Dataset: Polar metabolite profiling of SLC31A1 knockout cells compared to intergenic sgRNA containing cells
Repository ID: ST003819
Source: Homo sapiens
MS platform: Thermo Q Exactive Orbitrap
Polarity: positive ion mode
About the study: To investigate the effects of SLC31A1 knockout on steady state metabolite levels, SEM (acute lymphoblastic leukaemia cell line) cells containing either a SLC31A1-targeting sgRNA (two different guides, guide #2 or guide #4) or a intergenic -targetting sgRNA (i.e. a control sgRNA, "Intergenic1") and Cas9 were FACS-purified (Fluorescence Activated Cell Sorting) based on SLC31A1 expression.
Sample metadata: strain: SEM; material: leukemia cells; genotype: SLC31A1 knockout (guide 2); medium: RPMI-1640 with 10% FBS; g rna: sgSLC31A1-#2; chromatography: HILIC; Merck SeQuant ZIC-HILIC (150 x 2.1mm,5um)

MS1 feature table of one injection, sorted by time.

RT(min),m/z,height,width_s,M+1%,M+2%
10.40,212.056,2.4e5,30,-,-
10.40,105.074,2.0e5,257,-,-
10.40,257.149,1.7e5,269,-,-
10.40,238.092,1.5e5,38,-,-
10.40,234.185,1.4e5,464,-,-
10.40,178.071,1.2e5,39,-,-
10.41,235.056,1.4e5,19,-,-
10.43,215.055,3.8e5,10,-,-
10.43,276.119,3.2e5,15,-,-
10.43,282.058,1.8e5,12,-,-
10.45,184.066,4.8e5,17,-,-
10.45,218.066,2.2e5,48,-,-
10.45,307.063,2.2e5,13,-,-
10.47,233.065,3.1e5,12,-,-
10.47,255.008,2.2e5,14,-,-
10.47,174.998,1.7e5,14,-,-
10.47,173.136,1.5e5,472,-,-
10.47,262.151,1.4e5,9,-,-
10.47,255.048,1.4e5,12,-,-
10.49,235.092,3.0e5,16,-,-
10.49,347.097,1.6e5,12,-,-
10.49,219.098,1.6e5,43,-,-
10.49,277.139,1.3e5,9,-,-
10.49,255.064,1.3e5,9,-,-
10.51,134.118,1.0e6,20,-,-
10.51,317.047,2.8e5,12,-,-
10.51,191.066,2.8e5,21,-,-
10.51,233.077,2.1e5,39,-,-
10.51,365.068,1.9e5,17,-,-
10.51,347.167,1.4e5,10,-,-
10.53,270.058,3.3e5,10,-,-
10.53,257.077,2.7e5,9,-,-
10.53,289.053,1.9e5,14,-,-
10.53,304.066,1.2e5,27,-,-
10.55,248.076,6.9e5,10,10,-
10.55,241.031,4.1e5,13,-,-
10.55,242.066,3.2e5,23,-,-
10.55,224.076,1.9e5,20,-,-
10.55,137.046,1.3e5,10,-,-
10.55,349.054,1.3e5,10,-,-
10.57,210.061,4.1e5,14,-,-
10.57,271.027,3.8e5,12,-,-
10.57,192.050,3.0e5,16,-,-
10.57,264.071,2.6e5,31,-,-
10.57,212.080,1.5e5,45,-,-
10.57,74.060,1.1e5,129,-,-
10.59,337.087,1.0e6,10,15,-
10.59,233.027,4.0e5,16,-,-
10.59,284.097,3.8e5,12,-,-
10.59,254.087,3.1e5,30,-,-
10.59,231.061,2.9e5,15,-,-
10.59,251.041,2.7e5,10,-,-
10.59,187.071,2.3e5,16,-,-
10.59,248.042,2.0e5,10,-,-
10.59,338.341,1.5e5,290,-,-
10.59,142.026,1.5e5,13,-,-
10.59,431.079,1.4e5,33,-,-
10.61,232.140,2.9e5,17,-,-
10.61,206.066,2.5e5,29,-,-
10.61,275.037,2.4e5,29,-,-
10.61,262.103,2.2e5,23,-,-
10.61,216.098,2.1e5,14,-,-
10.61,272.076,2.0e5,20,-,-
10.61,184.006,1.8e5,14,-,-
10.61,461.015,1.6e5,8,-,-
10.61,226.055,1.3e5,9,-,-
10.61,187.021,1.2e5,8,-,-
10.61,414.076,1.1e5,10,-,-
10.63,209.003,5.4e5,15,-,-
10.63,246.985,2.7e5,13,-,-
10.63,252.992,1.7e5,12,-,-
10.63,274.974,1.5e5,15,-,-
10.63,290.087,1.1e5,41,-,-
10.65,439.019,1.7e5,10,-,-
10.65,766.775,1.2e5,12,-,-
10.67,244.045,4.2e5,15,-,-
10.67,482.997,1.2e5,9,-,-
10.69,221.077,3.5e5,13,-,-
10.69,266.087,3.0e5,35,-,-
10.69,266.027,1.6e5,10,-,-
10.69,398.064,1.5e5,10,-,-
10.69,112.039,1.4e5,34,-,-
10.71,245.113,2.5e5,9,-,-
10.71,212.012,1.3e5,13,-,-
10.72,314.108,4.4e5,14,-,-
10.72,155.081,3.7e5,19,-,-
10.72,140.034,2.6e5,15,-,-
10.72,338.076,1.3e5,13,-,-
10.72,183.040,1.2e5,23,-,-
10.74,236.076,8.6e5,27,13,-
10.74,259.042,2.2e5,10,-,-
10.76,143.045,6.1e5,12,-,-
10.78,145.061,4.7e5,10,-,-
10.78,335.073,3.9e5,10,-,-
10.78,180.050,3.9e5,10,-,-
10.78,299.087,2.8e5,12,-,-
10.78,154.013,1.8e5,9,-,-
10.78,162.040,1.4e5,10,-,-
10.80,161.056,5.1e5,12,-,-
10.80,198.040,3.9e5,12,-,-
